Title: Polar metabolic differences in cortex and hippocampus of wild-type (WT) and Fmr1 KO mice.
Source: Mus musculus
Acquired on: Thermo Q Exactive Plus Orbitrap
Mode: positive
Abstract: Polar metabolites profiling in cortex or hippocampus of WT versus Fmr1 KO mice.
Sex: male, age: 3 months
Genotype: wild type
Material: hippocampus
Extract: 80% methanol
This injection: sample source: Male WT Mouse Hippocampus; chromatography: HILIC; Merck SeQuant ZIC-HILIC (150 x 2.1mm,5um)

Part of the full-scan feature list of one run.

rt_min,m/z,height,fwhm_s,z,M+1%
4.04,146.081,1.4e5,14,-,-
4.04,197.128,9.7e4,40,-,-
4.06,119.035,6.6e5,17,-,-
4.06,271.598,2.9e5,22,-,-
4.06,136.055,2.8e5,16,-,-
4.06,293.104,2.4e5,37,-,-
4.09,268.127,5.9e5,27,-,-
4.09,119.086,3.5e5,7,-,-
4.09,150.109,1.0e5,14,-,-
4.11,276.180,4.4e5,79,-,-
4.11,132.102,3.3e5,40,-,-
4.11,494.203,1.3e5,26,-,-
4.11,949.330,1.3e5,20,-,-
4.14,272.096,8.6e5,23,2,27
4.14,222.116,5.7e5,29,-,-
4.14,169.061,2.5e5,36,-,-
4.14,543.186,2.5e5,27,-,-
4.14,239.149,1.4e5,29,-,-
4.14,73.027,6.8e4,33,-,-
4.16,489.212,5.1e5,23,1,24
4.16,160.133,4.5e5,27,-,-
4.16,495.200,3.4e5,32,-,-
4.16,212.103,1.9e5,7,-,-
4.16,73.028,1.3e5,7,-,-
4.16,236.091,1.2e5,26,-,-
4.18,268.132,3.8e5,26,-,-
4.18,156.102,1.8e5,60,-,-
4.18,109.051,1.3e5,17,-,-
4.18,109.101,1.2e5,11,-,-
4.18,503.318,1.2e5,33,-,-
4.18,97.147,5.4e4,11,-,-
4.21,268.080,4.7e5,32,-,-
4.21,268.071,2.4e5,27,-,-
4.21,267.960,2.4e5,27,-,-
4.21,371.081,1.7e5,40,-,-
4.21,81.045,1.6e5,34,-,-
4.21,131.162,1.2e5,24,-,-
4.21,274.164,1.1e5,26,-,-
4.21,268.174,9.9e4,9,-,-
4.21,216.069,8.6e4,11,-,-
4.23,119.035,6.3e5,11,-,-
4.23,268.057,4.7e5,6,-,-
4.23,257.113,2.5e5,24,-,-
4.23,268.140,2.3e5,24,-,-
4.23,496.203,1.5e5,17,-,-
4.25,268.146,4.0e5,6,-,-
4.25,258.108,1.5e5,29,-,-
4.25,286.958,1.1e5,56,-,-
4.25,706.536,1.0e5,14,-,-
4.25,268.038,9.6e4,11,-,-
4.28,92.037,5.2e5,268,-,-
4.28,172.097,3.0e5,83,-,-
4.28,355.136,2.0e5,33,-,-
4.28,180.102,1.8e5,32,-,-
4.28,789.617,9.6e4,26,-,-
4.30,264.268,1.1e6,6,-,-
4.30,279.093,6.1e5,9,-,-
4.30,120.081,5.4e5,6,-,-
4.30,172.112,5.3e5,6,-,-
4.30,372.077,4.6e5,47,-,-
4.30,74.061,4.6e5,22,-,-
4.30,170.081,3.3e5,50,-,-
4.30,102.092,3.3e5,36,-,-
4.30,183.185,2.1e5,11,-,-
4.30,212.103,1.9e5,7,-,-
4.30,143.118,1.8e5,4,-,-
4.30,168.069,1.3e5,27,-,-
4.30,156.138,9.5e4,30,-,-
4.30,172.133,8.4e4,20,-,-
4.30,201.123,7.7e4,22,-,-
4.33,219.134,8.6e5,32,1,10
4.33,136.055,2.8e5,16,-,-
4.33,99.056,8.8e4,13,-,-
4.33,783.569,7.0e4,11,-,-
4.35,112.051,6.3e5,27,-,-
4.35,664.456,1.2e5,9,-,-
4.35,151.096,1.2e5,56,-,-
4.35,83.049,7.9e4,17,-,-
4.35,125.107,7.5e4,49,-,-
4.37,126.066,8.0e5,27,-,-
4.37,260.160,6.6e5,27,-,-
4.37,148.043,2.8e5,19,-,-
4.37,160.097,1.6e5,43,-,-
4.37,134.118,1.1e5,32,-,-
4.37,531.350,1.1e5,13,-,-
4.37,122.097,5.3e4,9,-,-
4.40,179.126,1.1e6,69,-,-
4.40,139.050,1.1e6,19,1,9
4.40,136.056,4.8e5,23,-,-
4.40,162.112,2.3e5,26,-,-
4.40,212.103,2.0e5,9,-,-
4.40,365.206,8.9e4,45,-,-
4.40,112.112,8.8e4,26,-,-
4.40,298.346,7.7e4,13,-,-
4.40,247.111,7.7e4,16,-,-
4.40,182.081,6.9e4,14,-,-
4.40,106.086,6.9e4,12,-,-
4.42,191.048,5.0e5,17,-,-
4.42,163.133,2.3e5,79,-,-
4.42,136.069,1.9e5,24,-,-
4.42,242.113,1.3e5,20,-,-
4.42,136.075,1.2e5,20,-,-
4.42,112.062,1.1e5,22,-,-
4.42,730.164,9.8e4,14,-,-
4.42,171.100,9.7e4,37,-,-
4.42,728.601,9.3e4,36,-,-
4.42,167.081,7.1e4,13,-,-
4.42,149.096,6.4e4,10,-,-
4.42,222.148,5.8e4,12,-,-
4.45,98.984,9.6e5,37,-,-
4.45,218.130,2.3e5,30,-,-
4.45,310.175,1.7e5,34,-,-
4.45,313.176,8.2e4,24,-,-
4.45,174.076,7.7e4,10,-,-
4.45,680.478,6.5e4,10,-,-
4.45,257.149,5.7e4,9,-,-
4.47,134.027,6.5e5,20,-,-
4.47,88.022,6.3e5,49,-,-
4.47,343.197,1.0e5,36,-,-
4.47,143.081,7.8e4,14,-,-
4.47,149.092,7.6e4,12,-,-
4.47,107.071,7.3e4,27,-,-
4.47,347.149,7.1e4,13,-,-
4.47,172.108,5.6e4,16,-,-
4.49,90.055,6.5e5,14,-,-
4.49,217.118,3.3e5,45,-,-
4.49,218.149,2.5e5,24,-,-
4.49,210.196,2.1e5,45,-,-
4.49,206.081,2.1e5,47,-,-
4.49,220.103,1.7e5,26,-,-
4.49,218.122,1.0e5,13,-,-
4.49,127.070,7.0e4,17,-,-
4.49,811.600,6.5e4,10,-,-
4.52,136.066,4.1e5,22,-,-
4.52,271.092,3.7e5,20,-,-
4.52,246.114,3.3e5,32,-,-
4.52,146.081,2.1e5,26,-,-
4.52,87.044,1.8e5,16,-,-
4.52,258.073,1.6e5,26,-,-
4.52,152.057,1.6e5,27,-,-
4.52,140.070,1.4e5,22,-,-
4.52,185.100,1.4e5,30,-,-
4.52,284.196,1.4e5,57,-,-
4.52,243.103,1.3e5,29,-,-
4.52,203.091,1.2e5,27,-,-
4.52,164.092,1.1e5,47,-,-
4.52,167.045,8.0e4,10,-,-
4.52,209.103,7.3e4,13,-,-
4.52,233.076,6.3e4,17,-,-
4.52,215.048,6.3e4,6,-,-
4.52,279.101,6.3e4,6,-,-
4.52,199.108,5.9e4,6,-,-
4.54,114.062,3.7e5,9,-,-
4.54,220.127,3.1e5,22,-,-
4.54,157.170,2.3e5,35,-,-
4.54,230.138,2.2e5,33,-,-
4.54,355.172,2.0e5,19,-,-
4.54,146.117,1.9e5,33,-,-
4.54,136.049,1.3e5,23,-,-
4.54,128.071,1.3e5,59,-,-
4.54,344.581,5.8e4,9,-,-
4.57,215.154,1.1e6,7,-,-
4.57,149.023,9.4e5,60,-,-
4.57,264.268,3.6e5,6,-,-
4.57,114.057,2.7e5,6,-,-
4.57,218.127,2.6e5,32,-,-
4.57,221.115,2.3e5,27,-,-
4.57,324.091,2.2e5,32,-,-
4.57,736.574,1.2e5,46,-,-
4.57,558.560,1.1e5,17,-,-
4.57,232.169,5.4e4,9,-,-
4.59,138.055,6.0e5,12,-,-
4.59,119.086,4.9e5,17,-,-
4.59,85.029,3.0e5,40,-,-
4.59,136.057,2.4e5,6,-,-
4.59,366.151,2.2e5,14,-,-
4.59,255.206,2.1e5,23,-,-
4.59,159.065,1.7e5,27,-,-
4.59,172.169,9.4e4,39,-,-
4.59,245.118,9.3e4,23,-,-
4.59,188.092,8.9e4,23,-,-
4.61,98.984,9.5e5,13,-,-
4.61,90.055,8.0e5,7,-,-
4.61,115.087,5.5e5,13,-,-
4.61,114.062,5.4e5,13,-,-
4.61,325.153,2.6e5,16,-,-
4.61,116.034,1.3e5,30,-,-
4.61,192.102,1.1e5,40,-,-
4.61,311.126,1.1e5,30,-,-
4.61,141.091,9.5e4,20,-,-
4.61,237.196,9.5e4,27,-,-
4.61,154.086,6.0e4,17,-,-
4.64,114.071,4.8e5,12,-,-
4.64,279.159,4.6e5,297,-,-
4.64,220.129,4.5e5,36,-,-
4.64,785.067,3.5e5,13,-,-
4.64,181.064,2.2e5,24,-,-
4.64,124.076,1.3e5,29,-,-
4.64,220.136,1.2e5,13,-,-
4.64,236.113,1.2e5,32,-,-
4.64,72.045,1.2e5,76,-,-
4.64,86.072,1.2e5,22,-,-
4.64,790.407,1.1e5,10,-,-
4.64,89.071,9.6e4,26,-,-
4.64,182.056,9.6e4,17,-,-
4.64,229.161,7.8e4,17,-,-
4.64,83.050,7.0e4,24,-,-
4.64,788.541,6.3e4,12,-,-
4.66,115.063,1.0e6,19,-,-
4.66,220.143,3.3e5,24,-,-
4.66,203.110,3.0e5,33,-,-
4.66,598.347,9.9e4,26,-,-
4.66,241.227,8.9e4,14,-,-
4.66,220.151,8.0e4,24,-,-
4.66,110.071,7.6e4,19,-,-
4.66,258.242,6.2e4,14,-,-
4.69,227.125,9.7e5,14,1,10
4.69,215.139,3.4e5,45,-,-
4.69,120.076,2.4e5,10,-,-
4.69,333.176,2.2e5,17,-,-
4.69,172.080,1.4e5,37,-,-
4.69,388.341,1.3e5,51,-,-
4.69,253.227,1.2e5,23,-,-
4.69,136.048,1.1e5,7,-,-
4.69,275.095,9.9e4,49,-,-
4.69,708.510,9.0e4,24,-,-
4.69,210.112,7.6e4,26,-,-
4.69,86.006,6.9e4,7,-,-
4.69,95.049,6.9e4,10,-,-
4.69,175.131,6.5e4,13,-,-
4.69,706.537,5.9e4,19,-,-
4.71,120.075,2.8e5,23,-,-
4.71,166.078,2.4e5,20,-,-
4.71,284.294,1.8e5,17,-,-
4.71,98.060,1.2e5,43,-,-
4.71,318.191,9.8e4,14,-,-
4.71,111.055,9.5e4,45,-,-
4.71,124.039,9.3e4,13,-,-
4.73,784.733,5.1e5,39,-,-
4.73,785.401,1.9e5,32,-,-
4.73,114.079,1.3e5,16,-,-
4.73,472.173,1.2e5,22,-,-
4.73,85.051,8.4e4,22,-,-
4.73,383.217,7.9e4,27,-,-
4.76,178.053,4.8e5,32,-,-
4.76,114.063,3.3e5,10,-,-
4.76,237.086,1.9e5,16,-,-
4.76,167.076,1.6e5,22,-,-
4.76,121.087,1.0e5,13,-,-
4.76,140.011,7.7e4,19,-,-
4.76,157.133,6.1e4,24,-,-
4.76,210.050,6.0e4,12,-,-
4.76,99.056,5.3e4,12,-,-
4.78,131.049,1.0e6,10,-,-
4.78,298.114,3.7e5,24,-,-
4.78,226.082,3.3e5,17,-,-
4.78,346.160,1.6e5,42,-,-
4.78,144.081,1.6e5,20,-,-
4.78,100.040,1.4e5,27,-,-
4.78,333.147,1.3e5,17,-,-
4.78,282.073,1.3e5,37,-,-
4.78,269.211,1.3e5,32,-,-
4.78,120.090,1.2e5,22,-,-
4.78,242.151,1.1e5,36,-,-
4.78,211.996,9.8e4,14,-,-
4.78,215.102,8.4e4,17,-,-
4.78,134.081,7.0e4,13,-,-
4.81,166.092,4.9e5,16,-,-
4.81,117.102,2.8e5,11,-,-
4.81,267.058,2.6e5,16,-,-
4.81,138.102,2.4e5,11,-,-
4.81,186.076,2.1e5,40,-,-
4.81,246.152,1.7e5,14,-,-
4.81,448.174,1.4e5,16,-,-
4.81,920.493,1.4e5,21,-,-
4.81,77.039,1.3e5,13,-,-
4.81,121.065,1.1e5,17,-,-
4.81,176.092,9.3e4,34,-,-
4.81,317.182,9.1e4,13,-,-
4.81,762.526,7.3e4,16,-,-
4.83,111.092,1.0e6,19,-,-
4.83,215.154,9.2e5,10,-,-
4.83,234.077,8.8e5,22,1,11
4.83,144.065,6.5e5,52,-,-
4.83,107.049,6.0e5,20,-,-
4.83,185.111,6.0e5,16,-,-
4.83,86.060,6.0e5,17,-,-
4.83,194.084,4.7e5,65,-,-
4.83,250.051,4.1e5,19,-,-
4.83,264.268,4.1e5,9,-,-
4.83,181.053,3.2e5,22,-,-
4.83,93.070,2.8e5,17,-,-
4.83,374.105,2.7e5,17,-,-
4.83,231.170,2.4e5,30,-,-
4.83,183.185,2.3e5,17,-,-
4.83,279.080,1.9e5,14,-,-
4.83,243.185,1.6e5,11,-,-
4.83,271.143,1.6e5,17,-,-
4.83,148.076,1.6e5,20,-,-
4.83,238.107,1.3e5,36,-,-
4.83,360.212,1.2e5,29,-,-
4.83,662.209,1.2e5,9,-,-
4.83,328.150,1.1e5,39,-,-
4.83,144.138,1.1e5,45,-,-
4.83,710.136,1.1e5,14,-,-
4.83,225.196,1.1e5,20,-,-
4.83,329.181,1.0e5,24,-,-
4.83,241.167,9.7e4,13,-,-
4.83,517.202,9.7e4,11,-,-
4.83,213.160,9.4e4,24,-,-
4.83,115.074,6.0e4,9,-,-
4.83,227.970,6.0e4,9,-,-
4.85,148.097,9.6e5,7,-,-
4.85,530.529,7.0e5,6,-,-
4.85,190.014,2.3e5,14,-,-
4.85,519.113,1.8e5,13,-,-
4.85,105.070,1.4e5,17,-,-
4.85,163.042,1.4e5,24,-,-
4.85,215.048,1.3e5,26,-,-
4.85,404.217,1.2e5,13,-,-
4.85,531.350,7.2e4,23,-,-
4.85,397.146,6.0e4,13,-,-
4.88,276.126,1.0e6,22,1,18
4.88,245.076,5.3e5,20,1,18
4.88,308.091,3.2e5,24,-,-
4.88,114.038,2.9e5,21,-,-
4.88,190.086,2.6e5,20,-,-
4.88,102.047,2.1e5,19,-,-
4.88,689.158,2.0e5,22,-,-
4.88,182.048,2.0e5,37,-,-
4.88,352.123,1.6e5,22,-,-
4.88,142.086,1.5e5,49,-,-
4.88,79.055,1.5e5,17,-,-
4.88,168.032,1.4e5,22,-,-
4.88,341.156,1.0e5,19,-,-
4.88,132.089,8.7e4,16,-,-
4.88,251.070,7.3e4,19,-,-
4.90,91.055,9.7e5,29,1,10
4.90,784.399,4.1e5,39,-,-
4.90,121.078,3.5e5,17,-,-
4.90,167.083,2.7e5,19,-,-
4.90,120.094,1.8e5,17,-,-
4.90,119.073,1.6e5,16,-,-
4.90,140.070,1.6e5,10,-,-
4.90,150.063,1.2e5,16,-,-
4.90,139.058,1.1e5,24,-,-
4.90,279.101,9.3e4,14,-,-
4.90,390.079,8.9e4,11,-,-
4.90,229.148,7.7e4,33,-,-
4.93,214.091,9.1e5,50,1,9
4.93,119.035,3.6e5,6,-,-
4.93,122.088,2.7e5,17,-,-
4.93,497.131,2.0e5,16,-,-
4.93,96.008,1.9e5,20,-,-
4.93,186.221,1.8e5,38,-,-
4.93,166.065,1.5e5,13,-,-
4.93,456.065,1.1e5,13,-,-
4.93,462.190,1.0e5,20,-,-
4.93,136.076,9.3e4,11,-,-
4.93,152.038,9.1e4,13,-,-
4.93,664.455,8.6e4,10,-,-
4.93,132.011,8.5e4,13,-,-
4.93,120.124,8.4e4,16,-,-
4.95,86.060,6.4e5,7,-,-
4.95,688.155,5.6e5,46,-,-
4.95,119.086,4.9e5,16,-,-
4.95,301.139,4.2e5,17,-,-
4.95,159.113,3.6e5,59,-,-
4.95,246.144,3.4e5,39,-,-
4.95,283.128,2.5e5,20,-,-
4.95,175.108,2.4e5,29,-,-
4.95,126.022,2.2e5,26,-,-
4.95,272.160,1.3e5,23,-,-
4.95,250.104,1.3e5,14,-,-
4.95,413.123,1.0e5,23,-,-
4.95,115.039,9.1e4,23,-,-
4.95,294.154,6.4e4,14,-,-
4.97,137.038,9.9e5,27,-,-
4.97,132.065,5.9e5,40,-,-
4.97,202.014,2.2e5,11,-,-
4.97,334.113,2.0e5,37,-,-
4.97,383.130,1.9e5,21,-,-
4.97,316.102,1.6e5,36,-,-
4.97,116.107,1.1e5,62,-,-
4.97,228.123,9.4e4,30,-,-
4.97,231.097,6.9e4,11,-,-
4.97,114.128,6.8e4,10,-,-
4.97,284.961,6.8e4,13,-,-
5.00,119.035,6.8e5,6,1,12
5.00,119.090,4.3e5,45,-,-
5.00,362.085,4.1e5,26,-,-
5.00,122.081,3.0e5,49,-,-
5.00,255.145,2.5e5,47,-,-
5.00,345.086,2.4e5,26,-,-
5.00,458.308,1.2e5,11,-,-
5.00,213.123,1.2e5,50,-,-
5.00,345.110,7.9e4,9,-,-
5.00,233.149,7.4e4,10,-,-
5.00,343.197,5.9e4,10,-,-
5.02,330.059,5.4e5,30,-,-
